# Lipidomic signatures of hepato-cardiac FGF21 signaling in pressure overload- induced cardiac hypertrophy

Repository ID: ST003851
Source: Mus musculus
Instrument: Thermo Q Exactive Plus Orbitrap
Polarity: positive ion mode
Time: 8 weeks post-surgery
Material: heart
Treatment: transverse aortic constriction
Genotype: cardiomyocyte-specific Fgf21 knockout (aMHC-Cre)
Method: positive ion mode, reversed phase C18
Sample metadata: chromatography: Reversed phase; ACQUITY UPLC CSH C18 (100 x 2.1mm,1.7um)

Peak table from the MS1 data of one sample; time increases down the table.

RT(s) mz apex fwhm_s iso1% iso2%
495 778.577 5.1e5 10 - -
497 200.373 5.0e5 8 - -
497 341.305 4.8e5 8 - -
497 203.150 4.7e5 8 - -
499 919.654 6.7e5 10 - -
503 814.535 6.9e5 24 - -
503 664.458 4.2e5 14 - -
505 738.545 6.1e5 8 - -
505 848.599 6.0e5 8 - -
507 809.656 6.6e5 8 - -
507 162.091 4.9e5 62 - -
507 261.242 4.2e5 15 - -
507 243.186 3.8e5 19 - -
507 294.181 3.7e5 16 - -
509 862.633 8.4e5 12 - -
509 832.584 8.0e5 12 - -
509 279.170 5.6e5 23 - -
509 295.213 5.1e5 21 - -
509 185.201 4.8e5 17 - -
509 230.150 4.8e5 27 - -
509 281.222 3.9e5 25 - -
511 236.187 7.5e5 19 - -
511 185.173 6.3e5 60 - -
511 170.165 5.8e5 27 - -
511 200.140 5.8e5 27 - -
511 228.179 5.5e5 60 - -
511 289.202 4.7e5 21 - -
511 277.155 4.7e5 35 - -
511 266.139 4.7e5 17 - -
511 250.155 4.6e5 17 - -
511 340.394 4.4e5 13 - -
511 225.123 4.2e5 52 - -
511 293.186 3.9e5 12 - -
511 253.210 3.9e5 17 - -
512 266.206 5.4e5 17 - -
512 764.561 5.3e5 8 - -
512 209.176 4.4e5 11 - -
512 212.148 4.4e5 19 - -
512 252.180 3.7e5 22 - -
512 617.468 3.6e5 29 - -
514 302.223 4.6e5 23 - -
514 173.108 4.5e5 62 - -
514 261.215 4.3e5 19 - -
516 748.587 1.2e6 15 - -
516 727.547 7.2e5 8 - -
516 155.154 4.9e5 25 - -
516 208.153 4.6e5 45 - -
518 1007.755 6.0e5 8 - -
518 1013.766 5.6e5 8 - -
520 300.207 4.6e5 19 - -
520 218.154 3.9e5 21 - -
522 192.138 1.1e6 25 - -
522 814.625 9.9e5 17 - -
524 638.610 7.9e5 67 - -
524 396.332 4.8e5 68 - -
524 213.168 4.3e5 27 - -
526 220.153 5.1e5 61 - -
526 193.145 4.7e5 21 - -
528 839.587 1.3e6 10 - -
528 822.581 1.3e6 8 - -
528 873.629 1.3e6 8 50 -
528 327.078 1.2e6 8 - -
528 906.638 1.1e6 10 - -
528 881.635 9.9e5 8 - -
528 844.614 9.1e5 8 - -
528 862.613 9.0e5 8 - -
528 846.580 8.5e5 8 - -
528 920.654 7.8e5 8 - -
530 752.561 9.0e5 17 - -
530 285.335 4.8e5 30 - -
533 764.561 1.1e6 9 - -
533 341.305 8.1e5 9 - -
533 883.636 6.9e5 7 - -
533 173.108 5.2e5 17 - -
535 771.639 1.1e6 9 - -
535 983.877 7.6e5 17 - -
535 255.182 5.1e5 34 - -
537 266.139 5.5e5 23 - -
537 321.254 5.4e5 19 - -
537 173.129 5.3e5 87 - -
537 193.145 4.8e5 27 - -
537 307.213 4.5e5 21 - -
537 317.234 4.5e5 13 - -
539 909.671 1.1e6 10 - -
539 209.176 5.5e5 21 - -
539 293.197 4.8e5 123 - -
541 180.113 5.8e5 46 - -
541 285.237 5.0e5 17 - -
541 294.181 4.9e5 26 - -
543 163.087 4.4e5 15 - -
543 262.200 4.2e5 19 - -
545 796.623 7.7e5 15 - -
545 213.168 4.9e5 21 - -
547 162.112 6.3e5 38 - -
547 340.394 5.0e5 15 - -
547 282.218 4.9e5 26 - -
549 238.107 4.7e5 15 - -
549 309.217 4.7e5 40 - -
550 253.239 5.7e5 49 - -
550 320.233 5.7e5 49 - -
